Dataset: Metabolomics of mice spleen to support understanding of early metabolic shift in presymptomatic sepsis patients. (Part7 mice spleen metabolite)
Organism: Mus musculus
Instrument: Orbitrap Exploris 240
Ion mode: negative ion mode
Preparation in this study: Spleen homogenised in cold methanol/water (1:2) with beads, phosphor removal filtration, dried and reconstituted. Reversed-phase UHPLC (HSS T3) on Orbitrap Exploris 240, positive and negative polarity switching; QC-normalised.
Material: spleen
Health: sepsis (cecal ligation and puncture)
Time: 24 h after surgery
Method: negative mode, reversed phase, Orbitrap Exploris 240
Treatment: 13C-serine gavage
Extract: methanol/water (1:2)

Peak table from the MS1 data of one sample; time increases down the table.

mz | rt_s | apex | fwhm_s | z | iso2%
561.175 | 528 | 6.0e4 | 4 | - | -
470.288 | 529 | 5.4e5 | 3 | 1 | -
657.161 | 529 | 4.7e5 | 4 | 1 | 22
552.234 | 529 | 4.6e5 | 3 | 1 | 29
536.171 | 529 | 4.3e5 | 5 | - | -
540.234 | 529 | 4.1e5 | 4 | 1 | 15
410.299 | 529 | 3.6e5 | 3 | - | -
912.507 | 529 | 3.2e5 | 3 | 1 | 57
579.218 | 529 | 3.2e5 | 4 | 1 | -
541.264 | 529 | 3.1e5 | 4 | 1 | 49
537.176 | 529 | 3.0e5 | 4 | - | -
923.543 | 529 | 2.9e5 | 3 | 1 | -
421.227 | 529 | 2.3e5 | 5 | 1 | -
527.275 | 529 | 2.1e5 | 4 | 1 | -
456.304 | 529 | 1.9e5 | 4 | - | -
725.149 | 529 | 1.9e5 | 5 | 1 | -
501.202 | 529 | 1.8e5 | 4 | - | -
403.953 | 529 | 1.7e5 | 7 | 1 | -
620.222 | 529 | 1.6e5 | 4 | 1 | -
647.206 | 529 | 1.5e5 | 4 | - | -
557.197 | 529 | 1.5e5 | 3 | - | -
188.941 | 529 | 1.5e5 | 10 | - | -
913.585 | 529 | 1.5e5 | 3 | 1 | -
565.239 | 529 | 1.4e5 | 4 | 1 | -
539.173 | 529 | 1.4e5 | 3 | - | -
496.283 | 529 | 1.3e5 | 3 | - | -
703.167 | 529 | 1.2e5 | 5 | 1 | 49
469.264 | 529 | 1.2e5 | 5 | 1 | -
570.211 | 529 | 1.2e5 | 5 | - | -
376.891 | 529 | 1.2e5 | 7 | 1 | -
737.497 | 529 | 1.1e5 | 3 | - | -
695.212 | 529 | 1.0e5 | 4 | - | -
715.200 | 529 | 1.0e5 | 4 | - | -
560.182 | 529 | 1.0e5 | 5 | - | -
494.228 | 529 | 1.0e5 | 3 | - | -
91.514 | 529 | 9.9e4 | 3 | - | -
544.204 | 529 | 9.3e4 | 5 | - | -
555.197 | 529 | 8.8e4 | 3 | - | -
551.197 | 529 | 8.6e4 | 3 | - | -
647.132 | 529 | 8.5e4 | 3 | - | -
598.240 | 529 | 8.4e4 | 3 | - | -
572.147 | 529 | 8.1e4 | 3 | - | -
709.467 | 529 | 7.9e4 | 3 | - | -
203.087 | 529 | 7.7e4 | 4 | - | -
569.307 | 529 | 7.5e4 | 3 | - | -
669.161 | 529 | 7.5e4 | 3 | - | -
501.275 | 529 | 6.8e4 | 3 | - | -
755.181 | 529 | 6.4e4 | 4 | - | -
633.226 | 529 | 6.3e4 | 3 | - | -
745.225 | 529 | 6.2e4 | 4 | - | -
101.981 | 529 | 6.1e4 | 10 | - | -
935.511 | 529 | 6.1e4 | 3 | - | -
248.922 | 529 | 6.0e4 | 10 | - | -
538.166 | 529 | 2.2e5 | 5 | - | -
609.251 | 529 | 2.0e5 | 5 | - | -
793.136 | 529 | 1.4e5 | 4 | - | -
692.204 | 529 | 1.3e5 | 5 | - | -
677.238 | 529 | 9.8e4 | 5 | - | -
561.232 | 529 | 9.2e4 | 4 | - | -
683.255 | 529 | 8.3e4 | 5 | - | -
300.920 | 529 | 8.1e4 | 7 | - | -
615.194 | 529 | 7.3e4 | 4 | - | -
554.196 | 529 | 6.4e4 | 3 | - | -
293.178 | 529 | 6.2e4 | 5 | - | -
569.206 | 530 | 1.6e5 | 6 | - | -
255.929 | 530 | 1.3e5 | 8 | - | -
694.213 | 530 | 8.6e4 | 4 | - | -
455.188 | 530 | 8.6e4 | 5 | - | -
446.162 | 531 | 1.5e5 | 3 | - | -
393.250 | 531 | 8.0e4 | 3 | - | -
436.132 | 531 | 1.5e5 | 3 | - | -
445.149 | 531 | 7.5e4 | 3 | - | -
472.109 | 531 | 6.6e4 | 3 | - | -
394.152 | 532 | 1.0e5 | 4 | - | -
377.162 | 532 | 8.2e4 | 3 | - | -
219.950 | 532 | 7.7e4 | 9 | - | -
102.934 | 533 | 7.0e4 | 12 | - | -
600.008 | 536 | 8.1e4 | 3 | - | -
200.859 | 536 | 6.8e4 | 5 | - | -
183.856 | 536 | 6.2e4 | 5 | - | -
544.997 | 537 | 1.6e5 | 3 | - | -
530.025 | 537 | 7.6e4 | 3 | - | -
513.960 | 537 | 6.2e4 | 3 | - | -
219.951 | 537 | 9.4e4 | 33 | - | -
379.156 | 538 | 2.8e5 | 7 | 1 | -
396.147 | 538 | 1.2e5 | 5 | - | -
457.099 | 538 | 1.1e5 | 7 | - | -
223.900 | 538 | 9.8e4 | 10 | - | -
661.063 | 538 | 7.0e4 | 7 | - | -
593.075 | 538 | 6.0e4 | 5 | - | -
447.144 | 538 | 1.2e5 | 7 | - | -
525.087 | 538 | 8.7e4 | 7 | 1 | -
462.878 | 541 | 9.1e4 | 11 | - | -
222.950 | 542 | 7.8e4 | 18 | - | -
408.101 | 543 | 2.0e5 | 3 | - | -
418.130 | 543 | 1.5e5 | 3 | - | -
398.072 | 543 | 1.2e5 | 3 | - | -
410.098 | 543 | 6.9e4 | 3 | - | -
400.069 | 544 | 7.4e4 | 3 | - | -
421.188 | 544 | 7.2e4 | 3 | - | -
482.138 | 544 | 1.2e5 | 5 | - | -
438.178 | 544 | 6.0e4 | 3 | - | -
472.109 | 545 | 4.5e5 | 5 | 1 | 68
393.249 | 545 | 4.2e5 | 5 | 1 | -
495.116 | 545 | 2.4e5 | 4 | 1 | 30
459.139 | 545 | 2.1e5 | 5 | 1 | -
514.148 | 545 | 1.1e5 | 5 | - | -
738.022 | 545 | 7.7e4 | 3 | - | -
383.221 | 545 | 7.1e4 | 3 | - | -
550.126 | 545 | 6.7e4 | 4 | - | -
102.934 | 548 | 7.4e4 | 6 | - | -
443.332 | 548 | 1.6e5 | 3 | 1 | -
542.249 | 548 | 9.5e4 | 3 | - | -
532.220 | 548 | 8.9e4 | 3 | - | -
489.214 | 551 | 2.1e5 | 3 | 1 | -
506.204 | 551 | 1.1e5 | 5 | - | -
557.201 | 551 | 8.9e4 | 5 | - | -
102.934 | 555 | 7.7e4 | 8 | - | -
709.991 | 555 | 2.0e5 | 3 | 1 | -
699.962 | 555 | 9.8e4 | 4 | - | -
480.103 | 555 | 9.3e4 | 4 | - | -
520.162 | 555 | 7.5e4 | 4 | - | -
510.133 | 555 | 7.1e4 | 5 | - | -
564.060 | 555 | 6.1e4 | 3 | - | -
408.101 | 556 | 3.6e5 | 4 | 1 | 30
421.078 | 556 | 1.7e5 | 4 | - | -
373.204 | 556 | 1.4e5 | 3 | - | -
418.130 | 556 | 9.3e4 | 5 | - | -
423.075 | 556 | 6.3e4 | 3 | - | -
402.066 | 556 | 6.2e4 | 3 | - | -
431.107 | 556 | 6.1e4 | 3 | - | -
250.145 | 558 | 9.3e4 | 3 | - | -
102.933 | 558 | 7.7e4 | 4 | - | -
371.292 | 559 | 8.1e4 | 3 | - | -
485.279 | 561 | 4.8e5 | 4 | 1 | -
102.933 | 563 | 6.0e4 | 3 | - | -
482.166 | 565 | 1.6e5 | 9 | - | -
102.933 | 565 | 7.1e4 | 3 | - | -
529.306 | 565 | 3.0e5 | 4 | 1 | -
361.166 | 565 | 7.3e4 | 3 | - | -
378.157 | 565 | 6.9e4 | 3 | - | -
484.163 | 566 | 9.7e4 | 9 | - | -
675.078 | 566 | 8.5e4 | 5 | - | -
393.172 | 567 | 2.9e5 | 5 | 1 | -
461.160 | 567 | 1.3e5 | 7 | - | -
212.911 | 567 | 1.2e5 | 3 | - | -
471.115 | 567 | 1.1e5 | 8 | - | -
241.914 | 567 | 1.0e5 | 5 | - | -
607.090 | 567 | 7.4e4 | 4 | - | -
123.902 | 567 | 2.4e5 | 57 | - | -
492.195 | 567 | 1.3e5 | 9 | 1 | 34
223.902 | 567 | 1.2e5 | 49 | - | -
410.162 | 567 | 1.1e5 | 8 | - | -
539.102 | 567 | 1.0e5 | 8 | - | -
502.224 | 567 | 6.8e4 | 7 | - | -
219.951 | 568 | 1.5e5 | 5 | - | -
338.874 | 568 | 1.2e5 | 3 | - | -
498.785 | 568 | 1.0e5 | 3 | - | -
175.962 | 568 | 8.4e4 | 4 | - | -
515.824 | 568 | 6.8e4 | 9 | - | -
573.332 | 569 | 2.2e5 | 4 | 1 | -
102.933 | 569 | 6.5e4 | 4 | - | -
511.828 | 569 | 6.0e4 | 43 | - | -
617.358 | 572 | 1.2e5 | 4 | - | -
102.933 | 572 | 6.2e4 | 3 | - | -
462.878 | 575 | 1.0e5 | 47 | - | -
661.385 | 575 | 6.8e4 | 4 | - | -
200.859 | 577 | 1.7e5 | 3 | - | -
219.951 | 577 | 1.1e5 | 11 | - | -
705.410 | 577 | 7.0e4 | 3 | - | -
102.934 | 578 | 7.6e4 | 12 | - | -
200.859 | 587 | 1.8e5 | 3 | - | -
219.951 | 587 | 1.3e5 | 20 | - | -
132.923 | 587 | 8.0e4 | 5 | - | -
223.901 | 588 | 9.8e4 | 11 | - | -
102.933 | 588 | 7.9e4 | 7 | - | -
223.901 | 592 | 1.1e5 | 22 | - | -
102.934 | 593 | 8.5e4 | 9 | - | -
200.859 | 597 | 2.3e5 | 3 | - | -
606.039 | 599 | 4.2e5 | 4 | 1 | 38
596.010 | 599 | 2.3e5 | 4 | 1 | 51
588.331 | 601 | 3.6e5 | 4 | 1 | -
241.914 | 601 | 6.8e4 | 7 | - | -
564.331 | 602 | 1.4e5 | 5 | - | -
328.098 | 602 | 2.6e5 | 5 | 1 | -
407.187 | 602 | 1.3e5 | 7 | - | -
102.934 | 602 | 7.2e4 | 5 | - | -
390.098 | 604 | 7.6e4 | 3 | - | -
102.934 | 609 | 9.4e4 | 10 | - | -
381.232 | 615 | 4.8e5 | 4 | 1 | -
102.934 | 617 | 7.3e4 | 3 | - | -
200.859 | 619 | 1.9e5 | 3 | - | -
219.951 | 619 | 1.3e5 | 23 | - | -
102.934 | 621 | 8.6e4 | 5 | - | -
102.933 | 626 | 7.6e4 | 5 | - | -
115.921 | 627 | 2.5e5 | 3 | - | -
200.859 | 627 | 2.2e5 | 3 | - | -
132.923 | 627 | 1.8e5 | 4 | - | -
158.939 | 627 | 7.8e4 | 3 | - | -
102.933 | 627 | 7.3e4 | 5 | - | -
425.258 | 628 | 3.0e5 | 4 | 1 | -
688.753 | 629 | 6.3e4 | 20 | - | -
219.951 | 630 | 1.5e5 | 13 | - | -
98.939 | 630 | 1.3e5 | 3 | - | -
132.923 | 630 | 1.1e5 | 3 | - | -
223.901 | 631 | 1.3e5 | 40 | - | -
102.933 | 633 | 6.8e4 | 5 | - | -
469.285 | 636 | 1.6e5 | 5 | 1 | -
513.311 | 642 | 1.2e5 | 5 | - | -
102.934 | 644 | 8.7e4 | 12 | - | -
223.901 | 645 | 1.3e5 | 8 | - | -
321.211 | 648 | 8.3e4 | 5 | - | -
102.934 | 648 | 6.9e4 | 3 | - | -
223.901 | 650 | 1.2e5 | 4 | - | -
557.337 | 650 | 7.1e4 | 5 | - | -
212.911 | 652 | 1.1e5 | 4 | - | -
200.859 | 652 | 1.0e5 | 4 | - | -
145.923 | 652 | 1.0e5 | 4 | - | -
241.914 | 652 | 7.0e4 | 13 | - | -
219.951 | 652 | 1.4e5 | 36 | - | -
132.923 | 652 | 1.2e5 | 3 | - | -
102.933 | 656 | 7.3e4 | 7 | - | -
98.939 | 661 | 1.5e5 | 3 | - | -
200.859 | 661 | 1.4e5 | 5 | - | -
174.926 | 661 | 6.2e4 | 13 | - | -
127.942 | 661 | 6.1e4 | 6 | - | -
175.962 | 662 | 7.5e4 | 39 | - | -
102.933 | 663 | 6.6e4 | 5 | - | -
102.934 | 668 | 7.3e4 | 5 | - | -
223.902 | 671 | 1.5e5 | 60 | - | -
219.951 | 671 | 1.3e5 | 20 | - | -
102.934 | 673 | 7.0e4 | 3 | - | -
102.934 | 675 | 8.3e4 | 11 | - | -
134.895 | 691 | 1.3e5 | 3 | - | -
219.951 | 691 | 1.2e5 | 6 | - | -
102.934 | 694 | 7.8e4 | 14 | - | -
219.951 | 696 | 1.2e5 | 9 | - | -
102.934 | 702 | 8.4e4 | 9 | - | -
670.029 | 704 | 7.3e4 | 5 | 1 | 66
680.058 | 706 | 1.2e5 | 6 | 1 | 39
102.934 | 711 | 6.8e4 | 3 | - | -
212.921 | 713 | 6.3e4 | 47 | - | -
102.934 | 715 | 7.7e4 | 6 | - | -
219.951 | 717 | 1.2e5 | 19 | - | -
462.878 | 717 | 8.8e4 | 38 | - | -
200.859 | 721 | 2.1e5 | 3 | - | -
338.874 | 721 | 1.4e5 | 3 | - | -
212.911 | 721 | 1.2e5 | 3 | - | -
515.823 | 721 | 9.5e4 | 5 | - | -
237.931 | 721 | 8.7e4 | 13 | - | -
241.914 | 721 | 8.0e4 | 3 | - | -
175.962 | 721 | 7.8e4 | 16 | - | -
350.858 | 721 | 6.0e4 | 31 | - | -
462.879 | 726 | 7.2e4 | 7 | - | -
102.933 | 728 | 6.6e4 | 4 | - | -
121.905 | 731 | 8.0e4 | 9 | - | -
102.934 | 732 | 7.4e4 | 6 | - | -
175.962 | 735 | 8.5e4 | 23 | - | -
102.933 | 738 | 7.4e4 | 8 | - | -
219.951 | 742 | 2.0e5 | 28 | - | -
132.923 | 742 | 1.4e5 | 3 | - | -
200.859 | 742 | 9.5e4 | 3 | - | -
102.934 | 743 | 7.3e4 | 8 | - | -
219.951 | 748 | 1.1e5 | 20 | - | -
102.933 | 753 | 7.9e4 | 6 | - | -
462.878 | 758 | 8.7e4 | 24 | - | -
212.922 | 764 | 6.2e4 | 14 | - | -
101.934 | 765 | 5.0e5 | 3 | - | -
338.874 | 765 | 4.0e5 | 3 | - | -
115.921 | 765 | 3.6e5 | 3 | - | -
116.929 | 765 | 3.2e5 | 3 | - | -
515.823 | 765 | 3.0e5 | 3 | - | -
132.923 | 765 | 2.5e5 | 3 | - | -
130.936 | 765 | 2.5e5 | 3 | - | -
219.952 | 765 | 2.5e5 | 3 | - | -
498.785 | 765 | 2.2e5 | 3 | - | -
98.939 | 765 | 2.0e5 | 3 | - | -
223.902 | 765 | 1.9e5 | 66 | - | -
145.923 | 765 | 1.6e5 | 3 | - | -
175.962 | 765 | 1.5e5 | 3 | - | -
200.859 | 765 | 1.4e5 | 5 | - | -
102.933 | 765 | 1.3e5 | 11 | - | -
350.858 | 765 | 1.2e5 | 3 | - | -
83.931 | 765 | 1.2e5 | 5 | - | -
262.859 | 765 | 1.0e5 | 3 | - | -
406.862 | 765 | 1.0e5 | 4 | - | -
163.978 | 765 | 1.0e5 | 9 | - | -
561.865 | 765 | 9.8e4 | 3 | - | -
673.743 | 765 | 7.8e4 | 4 | - | -
176.949 | 765 | 7.2e4 | 3 | - | -
583.811 | 765 | 6.6e4 | 5 | - | -
342.824 | 765 | 6.5e4 | 5 | - | -
142.929 | 765 | 6.4e4 | 4 | - | -
462.879 | 768 | 7.3e4 | 14 | - | -
223.901 | 777 | 1.2e5 | 6 | - | -
454.135 | 780 | 1.9e5 | 7 | 1 | 60
464.164 | 781 | 1.4e5 | 8 | 1 | 37
462.878 | 781 | 7.4e4 | 29 | - | -
527.808 | 783 | 5.2e5 | 4 | - | -
219.952 | 783 | 5.1e5 | 3 | - | -
561.865 | 783 | 5.1e5 | 4 | - | -
115.921 | 783 | 4.5e5 | 3 | - | -
131.951 | 783 | 4.4e5 | 3 | - | -
238.937 | 783 | 4.4e5 | 3 | - | -
498.785 | 783 | 4.0e5 | 3 | - | -
262.858 | 783 | 3.8e5 | 4 | - | -
116.929 | 783 | 3.6e5 | 3 | - | -
132.923 | 783 | 3.4e5 | 3 | - | -
99.926 | 783 | 2.8e5 | 3 | - | -
130.937 | 783 | 2.7e5 | 3 | - | -
98.939 | 783 | 2.6e5 | 3 | - | -
114.949 | 783 | 2.4e5 | 4 | - | -
158.939 | 783 | 2.4e5 | 4 | - | -
175.962 | 783 | 2.3e5 | 3 | - | -
183.856 | 783 | 2.2e5 | 3 | - | -
88.933 | 783 | 1.8e5 | 3 | - | -
106.944 | 783 | 1.8e5 | 3 | - | -
223.902 | 783 | 1.7e5 | 9 | - | -
103.920 | 783 | 1.7e5 | 3 | - | -
163.978 | 783 | 1.6e5 | 3 | - | -
597.790 | 783 | 1.6e5 | 3 | - | -
202.929 | 783 | 1.6e5 | 4 | - | -
406.862 | 783 | 1.6e5 | 3 | - | -
207.931 | 783 | 1.5e5 | 3 | - | -
207.968 | 783 | 1.5e5 | 3 | - | -
89.941 | 783 | 1.3e5 | 3 | - | -
102.933 | 783 | 1.3e5 | 7 | - | -
474.193 | 783 | 1.3e5 | 7 | - | -
147.947 | 783 | 1.0e5 | 4 | - | -
241.914 | 783 | 9.9e4 | 4 | - | -
87.925 | 783 | 9.7e4 | 3 | - | -
127.942 | 783 | 9.5e4 | 3 | - | -
174.926 | 783 | 9.0e4 | 3 | - | -
162.934 | 783 | 8.3e4 | 6 | - | -
176.949 | 783 | 8.3e4 | 7 | - | -
482.811 | 783 | 8.0e4 | 9 | - | -
496.790 | 783 | 8.0e4 | 10 | - | -
191.937 | 783 | 7.2e4 | 2 | - | -
367.877 | 783 | 6.9e4 | 3 | - | -
102.934 | 788 | 7.5e4 | 7 | - | -
218.952 | 788 | 6.2e4 | 34 | - | -
162.933 | 788 | 6.1e4 | 4 | - | -
102.934 | 794 | 7.1e4 | 9 | - | -
305.861 | 796 | 6.0e4 | 183 | - | -
223.902 | 797 | 1.2e5 | 10 | - | -
102.933 | 799 | 8.0e4 | 4 | - | -
219.951 | 801 | 1.4e5 | 5 | - | -
102.934 | 803 | 6.8e4 | 5 | - | -
102.934 | 810 | 7.5e4 | 6 | - | -
219.951 | 813 | 1.2e5 | 16 | - | -
529.803 | 819 | 4.2e5 | 3 | - | -
338.874 | 819 | 2.0e5 | 3 | - | -
498.784 | 819 | 1.6e5 | 3 | - | -
515.823 | 819 | 1.4e5 | 3 | - | -
527.807 | 819 | 8.5e4 | 5 | - | -
162.934 | 819 | 6.1e4 | 29 | - | -
561.865 | 819 | 6.0e4 | 20 | - | -
223.901 | 820 | 1.5e5 | 30 | - | -
241.914 | 821 | 6.2e4 | 9 | - | -
219.951 | 825 | 2.1e5 | 12 | - | -
132.923 | 825 | 1.7e5 | 5 | - | -
223.901 | 825 | 1.6e5 | 17 | - | -
338.874 | 825 | 1.5e5 | 3 | - | -
175.962 | 825 | 9.3e4 | 18 | - | -
350.858 | 825 | 7.9e4 | 3 | - | -
127.942 | 825 | 7.3e4 | 13 | - | -
102.934 | 827 | 7.7e4 | 7 | - | -
102.933 | 830 | 7.0e4 | 7 | - | -
102.934 | 836 | 8.7e4 | 10 | - | -
223.901 | 842 | 1.2e5 | 4 | - | -
102.934 | 848 | 8.2e4 | 8 | - | -
223.901 | 854 | 1.5e5 | 14 | - | -
175.961 | 854 | 6.3e4 | 4 | - | -
219.951 | 855 | 1.1e5 | 27 | - | -
102.934 | 857 | 7.8e4 | 6 | - | -
223.901 | 862 | 1.4e5 | 9 | - | -
633.167 | 864 | 7.0e4 | 12 | - | -
462.878 | 864 | 8.3e4 | 32 | - | -
304.914 | 865 | 7.0e4 | 10 | - | -
487.170 | 866 | 7.3e4 | 14 | - | -
466.161 | 866 | 6.7e4 | 12 | - | -
712.459 | 866 | 6.0e4 | 12 | - | -
474.193 | 866 | 3.4e5 | 13 | 1 | -
464.164 | 866 | 2.3e5 | 12 | - | -
450.184 | 866 | 1.4e5 | 12 | 1 | 35
456.132 | 866 | 9.6e4 | 13 | - | -
473.191 | 866 | 8.4e4 | 11 | - | -
503.156 | 866 | 5.9e4 | 16 | - | -
383.190 | 867 | 1.0e5 | 12 | - | -
575.125 | 867 | 6.3e4 | 14 | - | -
402.163 | 868 | 9.7e4 | 12 | 1 | -
470.198 | 868 | 7.7e4 | 11 | - | -
460.213 | 868 | 1.9e5 | 13 | - | -
454.135 | 868 | 1.4e5 | 14 | 1 | -
446.103 | 868 | 6.0e4 | 19 | - | -
440.156 | 869 | 6.0e4 | 14 | - | -
425.170 | 871 | 1.6e5 | 14 | 1 | -
223.902 | 871 | 1.4e5 | 11 | - | -
200.859 | 872 | 1.2e5 | 3 | - | -
175.962 | 872 | 6.7e4 | 18 | - | -
102.934 | 882 | 8.2e4 | 22 | - | -
223.902 | 886 | 1.2e5 | 17 | - | -
102.934 | 895 | 6.8e4 | 4 | - | -
